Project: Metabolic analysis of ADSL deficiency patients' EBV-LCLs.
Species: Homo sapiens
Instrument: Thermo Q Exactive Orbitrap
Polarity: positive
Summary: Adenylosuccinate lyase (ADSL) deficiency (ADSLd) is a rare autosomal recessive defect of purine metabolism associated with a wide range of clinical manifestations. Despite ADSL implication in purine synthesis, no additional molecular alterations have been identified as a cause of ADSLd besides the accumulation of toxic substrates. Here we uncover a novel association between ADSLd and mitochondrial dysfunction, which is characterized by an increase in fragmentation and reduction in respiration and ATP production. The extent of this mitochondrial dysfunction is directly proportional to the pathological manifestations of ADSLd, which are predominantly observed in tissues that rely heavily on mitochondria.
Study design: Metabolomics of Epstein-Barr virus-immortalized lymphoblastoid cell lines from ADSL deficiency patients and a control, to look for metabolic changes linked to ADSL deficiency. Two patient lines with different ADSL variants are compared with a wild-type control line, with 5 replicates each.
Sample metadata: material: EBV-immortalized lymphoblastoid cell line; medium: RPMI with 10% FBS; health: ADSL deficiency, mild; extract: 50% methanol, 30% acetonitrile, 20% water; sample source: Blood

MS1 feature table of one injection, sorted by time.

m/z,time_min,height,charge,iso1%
288.253,7.94,7.9e4,-,-
169.133,7.94,7.9e4,-,-
346.032,7.96,1.9e5,-,-
179.128,7.96,1.1e5,-,-
242.158,7.96,1.0e5,-,-
166.050,7.96,8.4e4,-,-
98.984,7.98,2.6e5,-,-
210.017,7.98,1.5e5,-,-
216.123,7.98,1.2e5,-,-
174.992,7.98,9.9e4,-,-
570.457,7.98,8.9e4,-,-
171.120,7.98,8.1e4,-,-
102.055,8.00,1.4e5,-,-
95.024,8.00,1.2e5,-,-
188.027,8.00,9.5e4,-,-
232.118,8.00,9.2e4,-,-
306.181,8.03,1.1e5,-,-
237.170,8.03,9.9e4,-,-
149.027,8.05,2.8e5,-,-
162.984,8.05,8.7e4,-,-
483.408,8.05,7.9e4,-,-
188.035,8.07,5.0e5,-,-
139.050,8.07,1.7e5,-,-
88.112,8.07,1.6e5,-,-
290.161,8.07,1.3e5,-,-
232.127,8.07,1.2e5,-,-
102.068,8.07,1.2e5,-,-
432.068,8.07,1.2e5,-,-
229.141,8.07,1.1e5,-,-
115.075,8.07,9.2e4,-,-
212.077,8.07,8.9e4,-,-
250.010,8.07,8.9e4,-,-
171.105,8.07,8.7e4,-,-
252.159,8.07,8.5e4,-,-
247.079,8.09,4.1e5,-,-
227.139,8.09,9.7e4,-,-
380.337,8.11,1.7e5,-,-
365.207,8.11,8.5e4,-,-
102.128,8.13,5.0e5,-,-
212.105,8.13,1.8e5,-,-
